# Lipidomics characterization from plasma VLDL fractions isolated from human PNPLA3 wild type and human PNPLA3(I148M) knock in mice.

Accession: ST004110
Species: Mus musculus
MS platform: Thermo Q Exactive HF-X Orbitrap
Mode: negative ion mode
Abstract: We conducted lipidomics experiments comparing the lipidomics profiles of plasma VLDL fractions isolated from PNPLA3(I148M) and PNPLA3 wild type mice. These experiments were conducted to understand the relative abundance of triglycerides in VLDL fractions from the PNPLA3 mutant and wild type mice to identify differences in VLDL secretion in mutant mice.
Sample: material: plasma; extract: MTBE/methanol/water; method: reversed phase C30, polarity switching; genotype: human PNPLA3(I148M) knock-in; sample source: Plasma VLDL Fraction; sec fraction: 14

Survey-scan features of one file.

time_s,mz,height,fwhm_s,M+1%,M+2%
1301,348.870,1.7e5,8,-,-
1301,262.075,1.2e5,13,-,-
1302,446.906,1.1e5,47,-,-
1302,249.120,1.1e5,5,-,-
1302,269.140,1.0e5,6,-,-
1302,743.596,9.9e4,12,-,-
1302,696.659,7.4e4,16,-,-
1303,248.831,1.2e5,14,-,-
1304,232.932,1.2e5,18,-,-
1304,649.651,9.0e4,31,-,-
1304,276.104,8.7e4,11,-,-
1304,255.110,8.1e4,15,-,-
1305,341.108,8.2e4,11,-,-
1305,854.962,8.0e4,13,-,-
1305,570.517,7.5e4,12,-,-
1305,514.921,7.4e4,16,-,-
1306,342.053,7.7e4,10,-,-
1306,507.876,6.7e4,8,-,-
1306,485.162,6.6e4,4,-,-
1307,472.936,9.7e4,47,-,-
1307,228.994,8.8e4,19,-,-
1307,568.892,7.6e4,12,-,-
1307,490.860,7.2e4,8,-,-
1308,208.072,7.5e4,7,-,-
1309,253.089,8.1e4,6,-,-
1309,325.034,6.5e4,6,-,-
1309,402.985,6.4e4,13,-,-
1309,651.630,9.3e4,11,-,-
1309,249.023,9.0e4,8,-,-
1309,219.098,8.0e4,10,-,-
1309,486.423,7.1e4,5,-,-
1309,457.167,6.3e4,4,-,-
1310,544.967,1.1e5,13,-,-
1310,243.103,9.4e4,5,-,-
1310,618.868,7.9e4,16,-,-
1310,274.977,6.8e4,6,-,-
1310,538.530,5.9e4,5,-,-
1311,250.159,1.0e5,29,-,-
1311,247.094,1.0e5,25,-,-
1311,247.796,9.5e4,12,-,-
1311,525.471,8.8e4,5,-,-
1311,286.116,8.8e4,15,-,-
1311,840.947,8.0e4,15,-,-
1311,522.912,7.2e4,5,-,-
1312,243.060,1.3e5,42,-,-
1312,756.946,9.3e4,12,-,-
1312,227.093,5.9e4,5,-,-
1313,249.009,1.6e5,6,-,-
1313,456.898,9.6e4,23,-,-
1313,231.049,7.8e4,26,-,-
1313,243.117,7.6e4,6,-,-
1314,702.588,9.8e4,15,-,-
1315,344.091,8.8e4,11,-,-
1315,221.154,8.3e4,21,-,-
1315,372.127,8.0e4,5,-,-
1316,510.882,8.5e4,24,-,-
1316,331.113,8.3e4,23,-,-
1316,622.862,7.4e4,13,-,-
1317,333.938,6.7e4,10,-,-
1317,620.864,1.2e5,39,-,-
1317,500.906,1.1e5,13,-,-
1317,1029.874,7.1e4,8,-,-
1317,574.885,7.0e4,5,-,-
1318,249.120,9.2e4,14,-,-
1318,282.087,8.9e4,6,-,-
1318,301.525,7.8e4,7,-,-
1320,346.872,1.9e5,4,-,-
1320,920.953,6.8e4,13,-,-
1320,208.049,6.1e4,19,-,-
1321,607.604,1.5e5,48,-,-
1321,317.966,1.1e5,40,-,-
1321,307.109,9.5e4,10,-,-
1321,229.108,9.1e4,25,-,-
1322,294.953,9.8e4,13,-,-
1322,486.952,7.1e4,8,-,-
1323,253.089,8.9e4,6,-,-
1323,421.942,7.2e4,10,-,-
1324,342.053,7.0e4,10,-,-
1324,838.948,1.9e5,24,-,-
1324,588.836,7.5e4,10,-,-
1324,466.945,6.8e4,7,-,-
1325,467.948,1.1e5,29,-,-
1325,204.970,1.0e5,31,-,-
1325,266.910,7.9e4,24,-,-
1325,383.353,5.5e4,5,-,-
1326,439.889,1.1e5,9,-,-
1326,710.650,9.6e4,10,-,-
1326,231.048,7.8e4,4,-,-
1326,595.568,6.8e4,7,-,-
1327,384.084,1.3e5,25,-,-
1327,269.140,1.0e5,16,-,-
1327,485.162,8.9e4,31,-,-
1327,203.020,8.2e4,11,-,-
1328,586.838,1.0e5,34,-,-
1328,371.168,8.5e4,7,-,-
1328,212.988,6.7e4,14,-,-
1328,536.930,6.6e4,12,-,-
1329,300.976,1.2e5,61,-,-
1329,457.167,7.7e4,14,-,-
1329,469.913,6.9e4,6,-,-
1330,724.691,1.4e5,15,-,-
1330,763.605,1.1e5,14,-,-
1330,264.934,1.1e5,26,-,-
1330,492.856,1.0e5,11,-,-
1330,539.506,8.9e4,12,-,-
1330,522.911,8.7e4,27,-,-
1330,237.087,8.5e4,9,-,-
1331,814.602,1.6e5,85,-,-
1331,508.894,9.2e4,9,-,-
1331,544.967,7.6e4,15,-,-
1331,262.075,1.8e5,23,-,-
1331,663.667,1.1e5,9,-,-
1331,608.845,8.3e4,6,-,-
1332,225.897,8.8e4,17,-,-
1332,468.451,8.0e4,6,-,-
1332,472.912,5.3e4,4,-,-
1333,224.811,1.9e5,20,-,-
1333,668.627,1.5e5,49,-,-
1333,793.630,1.1e5,26,-,-
1333,625.577,9.6e4,75,-,-
1334,710.650,8.7e4,8,-,-
1334,239.129,7.6e4,18,-,-
1335,798.607,1.4e5,49,-,-
1335,736.586,1.4e5,14,-,-
1336,713.621,9.2e4,25,-,-
1337,570.890,1.1e5,31,-,-
1337,230.041,1.1e5,87,-,-
1337,756.945,1.0e5,5,-,-
1337,386.130,9.4e4,41,-,-
1337,1011.873,8.0e4,9,-,-
1338,307.109,9.6e4,11,-,-
1338,779.750,9.4e4,18,-,-
1338,494.970,6.9e4,10,-,-
1338,301.525,6.7e4,3,-,-
1338,400.109,6.5e4,3,-,-
1339,399.960,8.1e4,9,-,-
1339,584.906,7.6e4,6,-,-
1339,440.419,7.3e4,9,-,-
1340,597.546,1.4e5,28,-,-
1340,249.150,1.0e5,14,-,-
1340,737.583,9.5e4,10,-,-
1340,514.922,9.3e4,35,-,-
1340,237.087,6.8e4,13,-,-
1341,696.659,1.2e5,24,-,-
1341,458.895,9.0e4,55,-,-
1341,203.020,9.0e4,11,-,-
1341,542.486,8.1e4,8,-,-
1341,208.072,7.6e4,14,-,-
1341,227.028,7.4e4,7,-,-
1341,544.967,7.2e4,5,-,-
1341,574.885,7.2e4,15,-,-
1341,623.599,6.3e4,10,-,-
1342,649.651,1.3e5,40,-,-
1342,663.667,1.1e5,14,-,-
1342,572.888,1.0e5,13,-,-
1342,249.120,8.9e4,10,-,-
1343,535.935,9.6e4,6,-,-
1343,262.990,9.4e4,54,-,-
1343,525.471,7.3e4,6,-,-
1343,341.158,7.1e4,9,-,-
1344,221.154,8.9e4,31,-,-
1344,334.997,7.6e4,5,-,-
1344,219.109,6.1e4,11,-,-
1345,569.514,1.8e5,154,-,-
1345,314.109,1.1e5,21,-,-
1345,793.631,1.0e5,6,-,-
1345,679.662,9.7e4,29,-,-
1345,231.049,9.2e4,7,-,-
1345,213.099,8.5e4,18,-,-
1345,498.785,8.3e4,9,-,-
1346,348.870,1.1e5,11,-,-
1346,249.214,9.6e4,11,-,-
1347,248.949,2.0e5,6,-,-
1347,702.588,8.3e4,7,-,-
1347,469.914,7.9e4,13,-,-
1347,229.938,5.6e4,5,-,-
1348,640.596,1.9e5,44,-,-
1348,835.812,9.5e4,4,-,-
1348,863.842,8.1e4,10,-,-
1349,486.952,8.7e4,26,-,-
1350,542.855,8.2e4,18,-,-
1350,494.852,7.8e4,6,-,-
1351,264.934,7.4e4,4,-,-
1351,620.864,6.9e4,4,-,-
1351,446.906,6.7e4,18,-,-
1352,500.907,1.2e5,12,-,-
1353,378.918,9.7e4,11,-,-
1353,585.535,7.5e4,20,-,-
1353,317.966,6.9e4,11,-,-
1353,572.822,6.1e4,4,-,-
1354,255.110,6.8e4,4,-,-
1354,249.009,1.7e5,4,-,-
1354,293.103,7.8e4,6,-,-
1355,266.910,8.1e4,5,-,-
1356,751.718,1.4e5,45,-,-
1356,213.099,9.2e4,5,-,-
1356,511.474,9.1e4,11,-,-
1356,651.631,8.9e4,12,-,-
1356,231.048,7.2e4,11,-,-
1357,294.179,1.3e5,41,-,-
